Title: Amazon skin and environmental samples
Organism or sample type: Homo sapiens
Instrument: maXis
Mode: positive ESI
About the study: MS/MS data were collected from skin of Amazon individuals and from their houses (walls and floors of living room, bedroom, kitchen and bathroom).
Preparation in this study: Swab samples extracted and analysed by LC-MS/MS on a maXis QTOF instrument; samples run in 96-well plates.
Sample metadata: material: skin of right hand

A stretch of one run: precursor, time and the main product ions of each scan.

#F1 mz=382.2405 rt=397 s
  98.984 : 75
  105.072 : 76
  109.103 : 75
  119.087 : 74
  159.012 : 68
  159.119 : 69
  171.079 : 79
  185.029 : 103
  213.056 : 74
  213.129 : 85
  238.089 : 76
  257.133 : 73
  295.182 : 78
  314.207 : 70
  324.326 : 81
  341.213 : 999
  342.216 : 281
  343.218 : 197
  344.239 : 70
  359.224 : 587
  360.227 : 101
  367.331 : 74

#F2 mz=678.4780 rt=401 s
  91.057 : 90
  116.063 : 100
  121.065 : 113
  133.086 : 279
  141.001 : 98
  156.084 : 98
  171.008 : 85
  184.075 : 117
  217.098 : 93
  247.205 : 182
  289.249 : 108
  291.231 : 167
  292.232 : 86
  303.212 : 88
  341.213 : 357
  342.247 : 109
  453.331 : 183
  535.312 : 119
  619.382 : 94
  661.445 : 194
  668.412 : 88
  678.478 : 999

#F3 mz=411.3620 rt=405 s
  93.068 : 127
  95.088 : 207
  97.066 : 131
  97.105 : 145
  100.088 : 127
  107.087 : 168
  111.118 : 129
  145.102 : 187
  148.126 : 170
  151.112 : 124
  191.181 : 136
  196.071 : 149
  209.192 : 124
  221.141 : 140
  271.150 : 212
  277.235 : 147
  295.255 : 136
  393.352 : 196
  394.324 : 164
  394.354 : 163
  409.258 : 166
  411.361 : 999

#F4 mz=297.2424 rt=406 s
  81.073 : 342
  97.101 : 579
  98.109 : 342
  109.100 : 476
  121.101 : 502
  123.118 : 476
  127.113 : 321
  135.119 : 637
  139.077 : 647
  221.227 : 336
  223.046 : 326
  233.225 : 471
  235.242 : 342
  243.213 : 321
  245.222 : 342
  251.237 : 336
  253.256 : 362
  261.222 : 378
  275.163 : 331
  279.232 : 999
  281.241 : 502
  297.246 : 673

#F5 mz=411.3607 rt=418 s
  84.091 : 187
  97.074 : 168
  99.046 : 175
  105.072 : 189
  151.149 : 155
  177.173 : 212
  182.110 : 175
  187.148 : 150
  199.147 : 168
  203.178 : 171
  215.154 : 194
  281.224 : 157
  287.288 : 205
  330.254 : 164
  350.192 : 157
  381.720 : 159
  391.297 : 168
  393.353 : 228
  396.305 : 168
  403.054 : 164
  409.207 : 159
  411.362 : 999

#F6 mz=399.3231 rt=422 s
  97.105 : 573
  129.095 : 500
  135.116 : 500
  147.117 : 492
  163.150 : 757
  177.131 : 955
  187.149 : 646
  189.163 : 632
  191.180 : 999
  195.139 : 624
  206.161 : 477
  207.138 : 940
  209.161 : 786
  227.177 : 477
  259.143 : 529
  285.263 : 477
  344.276 : 492
  363.319 : 588
  381.247 : 565
  383.275 : 529
  397.273 : 514
  397.366 : 602

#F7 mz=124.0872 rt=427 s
  123.091 : 183
  123.118 : 114
  124.040 : 182
  124.088 : 999
  124.111 : 77

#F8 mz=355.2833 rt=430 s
  77.008 : 170
  95.086 : 239
  100.077 : 525
  101.043 : 199
  109.102 : 178
  111.044 : 162
  125.097 : 180
  131.092 : 191
  141.096 : 185
  141.132 : 183
  147.116 : 170
  155.181 : 170
  160.111 : 175
  161.131 : 172
  191.181 : 204
  263.235 : 249
  267.137 : 167
  268.298 : 167
  272.066 : 170
  331.300 : 450
  333.208 : 201
  355.280 : 999

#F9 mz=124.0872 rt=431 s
  112.989 : 106
  124.087 : 999

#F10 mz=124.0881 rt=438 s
  100.028 : 92
  107.059 : 113
  112.000 : 74
  124.088 : 999

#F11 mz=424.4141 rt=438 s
  123.118 : 231
  124.122 : 127
  128.112 : 111
  135.118 : 109
  141.138 : 117
  149.137 : 106
  173.092 : 196
  179.112 : 106
  181.113 : 115
  182.156 : 109
  183.139 : 127
  197.133 : 127
  217.153 : 111
  218.197 : 141
  233.155 : 113
  245.193 : 106
  301.186 : 115
  309.219 : 109
  405.302 : 238
  409.354 : 238
  422.251 : 111
  424.415 : 999

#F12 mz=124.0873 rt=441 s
  107.061 : 45
  124.088 : 999

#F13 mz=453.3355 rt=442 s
  95.049 : 297
  109.103 : 265
  149.133 : 293
  153.098 : 293
  205.154 : 589
  217.153 : 336
  229.164 : 371
  233.155 : 843
  243.214 : 293
  245.227 : 441
  247.168 : 281
  271.099 : 285
  325.289 : 539
  367.290 : 316
  371.312 : 269
  409.345 : 382
  418.329 : 379
  431.352 : 336
  435.330 : 566
  437.331 : 316
  437.353 : 320
  453.331 : 999

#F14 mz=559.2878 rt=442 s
  99.086 : 52
  133.088 : 62
  144.072 : 59
  189.163 : 53
  204.159 : 77
  205.160 : 51
  229.195 : 51
  241.157 : 63
  244.158 : 57
  245.144 : 58
  245.231 : 53
  269.122 : 53
  306.154 : 50
  309.202 : 54
  367.335 : 55
  397.367 : 50
  413.332 : 53
  479.398 : 122
  480.393 : 73
  557.362 : 73
  557.408 : 72
  559.286 : 999

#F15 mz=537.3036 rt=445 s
  101.061 : 45
  133.092 : 46
  149.134 : 56
  172.095 : 52
  181.164 : 49
  309.163 : 49
  311.127 : 48
  317.230 : 51
  318.233 : 43
  354.248 : 45
  361.234 : 44
  374.730 : 47
  457.349 : 999
  458.353 : 202
  459.360 : 76
  460.350 : 51
  477.338 : 49
  479.053 : 49
  495.344 : 242
  496.343 : 78
  534.472 : 46
  535.356 : 51

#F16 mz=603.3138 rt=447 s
  111.120 : 34
  133.087 : 59
  177.112 : 52
  179.120 : 38
  203.183 : 34
  233.176 : 59
  297.225 : 44
  301.307 : 34
  307.180 : 35
  393.346 : 35
  411.359 : 96
  412.362 : 40
  455.793 : 47
  483.370 : 101
  484.368 : 41
  499.364 : 41
  523.356 : 105
  523.416 : 101
  566.394 : 36
  601.366 : 40
  601.424 : 72
  603.314 : 999

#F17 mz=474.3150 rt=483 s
  89.063 : 228
  115.075 : 144
  149.137 : 119
  155.099 : 136
  163.151 : 136
  188.095 : 182
  190.121 : 144
  193.159 : 125
  195.116 : 123
  215.127 : 121
  221.133 : 184
  260.097 : 125
  351.199 : 320
  354.333 : 128
  433.336 : 119
  455.365 : 207
  457.366 : 171
  463.323 : 130
  471.358 : 153
  472.353 : 155
  472.362 : 215
  474.315 : 999

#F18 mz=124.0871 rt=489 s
  123.091 : 101
  124.039 : 79
  124.087 : 999
  124.110 : 18

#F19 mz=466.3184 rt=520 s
  85.102 : 43
  86.105 : 42
  90.064 : 46
  133.086 : 92
  144.075 : 48
  155.103 : 42
  177.110 : 58
  197.114 : 54
  199.122 : 42
  201.030 : 44
  210.117 : 51
  231.128 : 43
  243.165 : 56
  254.144 : 108
  292.721 : 44
  305.257 : 42
  329.196 : 51
  336.260 : 50
  379.238 : 64
  424.341 : 51
  455.817 : 44
  466.319 : 999

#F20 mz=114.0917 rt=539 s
  101.509 : 129
  114.092 : 999

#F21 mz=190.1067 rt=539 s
  87.045 : 262
  107.059 : 73
  130.089 : 248
  131.074 : 265
  131.981 : 245
  144.988 : 143
  148.097 : 206
  149.083 : 136
  149.107 : 154
  172.089 : 140
  173.074 : 199
  174.090 : 196
  175.099 : 227
  175.122 : 175
  190.110 : 999

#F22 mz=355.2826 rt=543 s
  113.075 : 90
  149.130 : 87
  153.162 : 59
  158.082 : 82
  163.151 : 97
  202.866 : 75
  214.953 : 87
  224.080 : 84
  261.121 : 75
  268.099 : 89
  271.161 : 70
  279.095 : 73
  289.060 : 87
  310.346 : 65
  336.344 : 82
  337.206 : 81
  338.347 : 111
  352.208 : 113
  352.936 : 75
  353.298 : 73
  353.348 : 92
  355.283 : 999

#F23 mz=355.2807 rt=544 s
  111.118 : 135
  113.077 : 101
  137.131 : 146
  168.992 : 143
  170.993 : 123
  173.098 : 126
  212.138 : 126
  216.007 : 104
  217.107 : 112
  218.918 : 132
  228.071 : 154
  245.038 : 95
  254.139 : 140
  255.126 : 95
  268.135 : 118
  286.160 : 140
  295.114 : 112
  297.132 : 123
  307.139 : 101
  328.162 : 104
  338.341 : 112
  355.282 : 999

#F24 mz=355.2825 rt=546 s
  143.105 : 92
  161.114 : 95
  163.945 : 10
  193.010 : 64
  196.152 : 108
  207.101 : 107
  209.097 : 56
  212.121 : 39
  226.952 : 57
  255.142 : 84
  256.102 : 43
  256.216 : 85
  270.975 : 93
  293.181 : 98
  294.169 : 61
  296.300 : 95
  332.157 : 56
  333.183 : 85
  337.289 : 85
  352.846 : 25
  353.352 : 80
  355.283 : 999

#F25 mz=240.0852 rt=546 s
  87.046 : 211
  95.086 : 312
  97.080 : 215
  112.078 : 328
  155.082 : 230
  158.083 : 496
  172.098 : 484
  173.103 : 144
  180.053 : 207
  193.157 : 219
  196.094 : 105
  223.120 : 203
  240.083 : 999

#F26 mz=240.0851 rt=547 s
  91.082 : 64
  145.105 : 203
  146.103 : 92
  158.080 : 281
  172.096 : 999
  173.098 : 111
  183.080 : 156
  184.211 : 136
  197.092 : 131
  202.133 : 120
  221.221 : 125
  240.087 : 515

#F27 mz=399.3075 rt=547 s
  95.086 : 86
  123.112 : 74
  147.116 : 77
  149.028 : 72
  163.108 : 77
  190.127 : 98
  199.171 : 75
  201.156 : 68
  203.180 : 64
  204.188 : 93
  215.182 : 67
  218.156 : 67
  248.241 : 67
  254.101 : 137
  255.091 : 67
  355.180 : 67
  369.675 : 90
  379.313 : 74
  380.393 : 68
  397.282 : 67
  397.382 : 222
  399.308 : 999

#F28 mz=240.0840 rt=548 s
  83.090 : 144
  87.044 : 171
  89.067 : 196
  142.160 : 162
  149.100 : 154
  153.064 : 87
  158.086 : 249
  172.097 : 999
  172.126 : 47
  173.103 : 154
  193.088 : 77
  218.101 : 77
  240.086 : 706

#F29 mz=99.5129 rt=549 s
  97.009 : 999

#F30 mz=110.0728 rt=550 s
  79.000 : 136
  88.008 : 182
  91.009 : 147
  92.050 : 117
  97.006 : 166
  98.012 : 144
  107.137 : 98
  110.073 : 999

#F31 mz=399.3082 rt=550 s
  134.093 : 85
  135.080 : 118
  135.120 : 123
  137.126 : 101
  161.096 : 90
  167.044 : 136
  167.106 : 86
  172.097 : 98
  175.112 : 90
  186.110 : 103
  187.031 : 110
  189.163 : 90
  256.105 : 86
  300.283 : 91
  304.303 : 80
  328.205 : 108
  336.351 : 91
  351.193 : 90
  357.187 : 80
  397.319 : 81
  397.383 : 116
  399.309 : 999

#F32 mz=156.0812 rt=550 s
  110.072 : 265
  113.069 : 313
  138.059 : 221
  156.081 : 999

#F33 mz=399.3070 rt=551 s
  110.106 : 63
  133.105 : 127
  150.102 : 68
  167.041 : 68
  172.097 : 85
  186.110 : 68
  191.038 : 78
  191.084 : 68
  198.134 : 95
  201.162 : 71
  229.198 : 78
  241.098 : 61
  254.103 : 163
  267.107 : 81
  284.813 : 60
  350.731 : 73
  353.937 : 68
  380.315 : 78
  397.212 : 73
  397.377 : 93
  397.416 : 69
  399.306 : 999

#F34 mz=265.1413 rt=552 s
  98.983 : 455
  140.030 : 268
  168.109 : 183
  175.915 : 26
  176.079 : 208
  186.122 : 272
  207.069 : 289
  207.127 : 298
  218.976 : 64
  223.117 : 196
  247.233 : 157
  249.151 : 451
  262.178 : 200
  265.143 : 999

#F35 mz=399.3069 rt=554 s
  119.083 : 121
  167.080 : 90
  186.985 : 94
  187.009 : 142
  197.064 : 90
  243.215 : 140
  254.106 : 128
  263.058 : 121
  288.141 : 147
  300.166 : 109
  310.826 : 109
  311.296 : 124
  315.290 : 119
  332.103 : 96
  339.304 : 101
  351.190 : 101
  381.359 : 111
  397.158 : 119
  397.284 : 113
  397.384 : 151
  397.462 : 98
  399.309 : 999

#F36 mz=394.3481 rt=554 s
  90.976 : 87
  158.961 : 85
  159.112 : 102
  161.066 : 125
  185.108 : 106
  187.008 : 82
  195.118 : 83
  219.244 : 130
  243.224 : 99
  254.098 : 109
  254.133 : 95
  265.113 : 92
  274.162 : 125
  313.179 : 101
  315.166 : 111
  335.218 : 99
  335.306 : 85
  369.205 : 90
  377.336 : 109
  379.299 : 94
  392.196 : 88
  394.347 : 999

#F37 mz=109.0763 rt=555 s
  108.081 : 213
  109.076 : 999
  109.132 : 84
  109.423 : 60

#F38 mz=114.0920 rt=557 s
  96.085 : 91
  97.064 : 86
  114.092 : 999

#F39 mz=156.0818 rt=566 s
  97.074 : 114
  111.091 : 81
  129.041 : 53
  156.083 : 999

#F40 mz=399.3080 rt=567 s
  113.060 : 91
  172.097 : 211
  186.110 : 97
  191.005 : 120
  196.069 : 81
  198.862 : 112
  205.098 : 91
  217.080 : 81
  243.075 : 93
  254.102 : 142
  256.156 : 91
  265.145 : 81
  329.246 : 95
  330.250 : 80
  341.210 : 93
  356.143 : 101
  364.327 : 105
  397.236 : 101
  397.318 : 142
  397.382 : 95
  397.450 : 85
  399.308 : 999

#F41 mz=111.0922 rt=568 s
  80.000 : 111
  111.094 : 999

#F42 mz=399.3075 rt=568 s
  90.977 : 67
  124.087 : 102
  135.120 : 127
  167.080 : 119
  167.101 : 77
  172.100 : 75
  254.097 : 140
  264.851 : 74
  285.259 : 78
  311.134 : 86
  314.179 : 67
  352.331 : 82
  353.115 : 71
  357.274 : 89
  359.129 : 80
  381.324 : 88
  382.357 : 125
  397.245 : 85
  397.278 : 102
  397.337 : 71
  397.454 : 82
  399.308 : 999

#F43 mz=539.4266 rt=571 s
  115.078 : 58
  127.036 : 58
  137.107 : 61
  210.101 : 75
  267.268 : 55
  283.205 : 57
  287.301 : 48
  296.336 : 58
  299.367 : 58
  312.333 : 49
  444.305 : 49
  499.376 : 55
  523.498 : 61
  525.451 : 50
  527.883 : 49
  536.579 : 288
  536.607 : 271
  537.131 : 49
  537.253 : 64
  537.455 : 51
  537.617 : 268
  539.428 : 999

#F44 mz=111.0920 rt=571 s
  110.072 : 162
  111.019 : 117
  111.068 : 355
  111.092 : 999
  111.114 : 29

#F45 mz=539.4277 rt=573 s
  175.017 : 168
  193.123 : 161
  211.137 : 153
  213.161 : 153
  263.800 : 139
  268.304 : 171
  270.321 : 139
  295.155 : 171
  309.174 : 156
  311.250 : 156
  371.167 : 148
  380.772 : 141
  506.361 : 195
  536.335 : 223
  536.582 : 475
  536.608 : 599
  537.210 : 148
  537.329 : 141
  537.584 : 663
  537.610 : 702
  537.897 : 146
  539.428 : 999

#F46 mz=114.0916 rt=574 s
  96.083 : 172
  114.091 : 999

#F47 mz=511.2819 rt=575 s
  142.938 : 999
  143.936 : 130
  160.977 : 111
  164.008 : 130
  172.097 : 99
  175.157 : 106
  182.046 : 113
  222.026 : 94
  263.091 : 95
  269.109 : 95
  281.134 : 127
  282.286 : 111
  345.147 : 113
  374.891 : 88
  470.170 : 118
  481.335 : 92
  508.412 : 99
  508.540 : 184
  508.581 : 381
  509.371 : 125
  509.589 : 337
  511.282 : 272

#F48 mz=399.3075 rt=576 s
  167.042 : 106
  172.105 : 79
  173.103 : 81
  173.132 : 89
  205.078 : 87
  211.175 : 148
  240.106 : 130
  254.100 : 323
  255.097 : 79
  261.188 : 106
  273.001 : 75
  284.266 : 116
  299.161 : 110
  315.173 : 100
  329.254 : 120
  339.369 : 81
  342.173 : 91
  357.151 : 85
  397.161 : 104
  397.291 : 83
  397.332 : 87
  399.308 : 999

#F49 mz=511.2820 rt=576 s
  89.059 : 82
  142.938 : 999
  144.936 : 159
  204.182 : 91
  216.919 : 83
  226.949 : 99
  254.094 : 94
  254.247 : 88
  268.155 : 87
  269.119 : 88
  270.249 : 91
  281.147 : 102
  299.357 : 123
  315.187 : 83
  326.234 : 87
  441.289 : 91
  467.364 : 102
  469.362 : 129
  472.311 : 101
  508.583 : 261
  509.584 : 195
  511.281 : 318

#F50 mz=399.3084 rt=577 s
  88.110 : 77
  106.076 : 103
  172.093 : 128
  233.076 : 77
  251.103 : 87
  254.114 : 153
  255.063 : 93
  276.114 : 80
  281.105 : 95
  299.055 : 80
  316.781 : 87
  321.323 : 78
  327.194 : 70
  329.236 : 68
  367.335 : 87
  395.400 : 96
  397.157 : 73
  397.230 : 89
  397.307 : 75
  397.375 : 89
  397.453 : 75
  399.309 : 999

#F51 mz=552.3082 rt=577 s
  142.940 : 631
  143.944 : 58
  160.957 : 74
  195.107 : 53
  201.061 : 56
  215.148 : 56
  272.909 : 64
  281.255 : 87
  299.351 : 58
  321.134 : 57
  321.241 : 66
  367.343 : 56
  383.330 : 55
  414.768 : 60
  447.071 : 56
  511.283 : 281
  513.290 : 96
  529.292 : 81
  534.483 : 57
  549.450 : 88
  550.124 : 71
  550.627 : 999

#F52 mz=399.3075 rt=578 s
  100.078 : 99
  115.084 : 81
  167.037 : 46
  172.099 : 123
  177.168 : 96
  181.199 : 83
  203.112 : 54
  205.041 : 33
  205.081 : 51
  254.102 : 62
  268.155 : 81
  276.934 : 61
  284.263 : 41
  329.218 : 58
  331.190 : 97
  355.255 : 48
  379.300 : 58
  397.149 : 80
  397.193 : 65
  397.296 : 94
  397.339 : 57
  399.307 : 999

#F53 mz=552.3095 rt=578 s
  88.099 : 80
  101.099 : 73
  142.939 : 559
  144.937 : 115
  160.950 : 107
  177.115 : 74
  206.895 : 55
  241.170 : 66
  269.266 : 55
  275.266 : 59
  283.192 : 55
  297.290 : 67
  298.346 : 150
  299.344 : 70
  464.296 : 55
  485.344 : 88
  511.287 : 344
  512.290 : 165
  512.373 : 63
  550.551 : 131
  550.629 : 999
  550.763 : 70

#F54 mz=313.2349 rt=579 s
  97.101 : 157
  107.966 : 148
  155.110 : 186
  156.077 : 177
  165.072 : 142
  200.112 : 131
  212.129 : 195
  213.135 : 116
  219.124 : 165
  228.128 : 113
  230.971 : 151
  239.149 : 148
  243.935 : 116
  244.211 : 113
  249.163 : 148
  254.105 : 131
  255.145 : 171
  268.305 : 171
  277.149 : 119
  294.169 : 180
  295.186 : 119
  313.236 : 999

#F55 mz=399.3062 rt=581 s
  97.074 : 87
  109.103 : 71
  147.051 : 62
  161.020 : 67
  167.083 : 67
  172.100 : 71
  254.105 : 106
  255.094 : 73
  261.041 : 66
  261.082 : 78
  265.146 : 89
  297.150 : 66
  331.049 : 96
  339.088 : 56
  351.022 : 56
  380.304 : 60
  396.725 : 67
  397.248 : 168
  397.306 : 71
  397.340 : 63
  397.466 : 84
  399.307 : 999

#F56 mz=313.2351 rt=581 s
  80.947 : 136
  87.044 : 229
  95.084 : 173
  172.096 : 235
  191.107 : 173
  198.131 : 216
  201.100 : 87
  226.118 : 108
  227.123 : 155
  254.101 : 84
  255.137 : 158
  267.140 : 130
  268.852 : 167
  270.105 : 114
  279.195 : 96
  295.128 : 40
  295.254 : 114
  311.250 : 155
  311.305 : 158
  313.234 : 999

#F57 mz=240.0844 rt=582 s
  87.046 : 209
  130.097 : 142
  158.082 : 348
  158.968 : 148
  171.108 : 52
  171.863 : 107
  171.946 : 101
  172.099 : 999
  173.006 : 90
  173.100 : 156
  181.116 : 110
  186.219 : 148
  191.219 : 61
  194.130 : 98
  203.067 : 142
  219.018 : 87
  221.147 : 153
  222.150 : 235
  225.105 : 87

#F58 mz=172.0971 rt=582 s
  87.044 : 559
  88.047 : 488
  101.078 : 551
  157.062 : 378
  157.079 : 543
  158.981 : 401
  172.095 : 999

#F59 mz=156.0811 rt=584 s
  96.091 : 87
  128.053 : 56
  156.081 : 999

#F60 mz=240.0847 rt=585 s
  87.050 : 248
  108.086 : 176
  111.091 : 225
  142.165 : 267
  158.083 : 556
  159.089 : 169
  159.980 : 143
  172.097 : 999
  172.199 : 41
  179.086 : 135
  180.069 : 252
  180.149 : 90
  181.068 : 154
  182.051 : 154
  194.084 : 150
  199.154 : 60
  213.112 : 207
  240.088 : 917
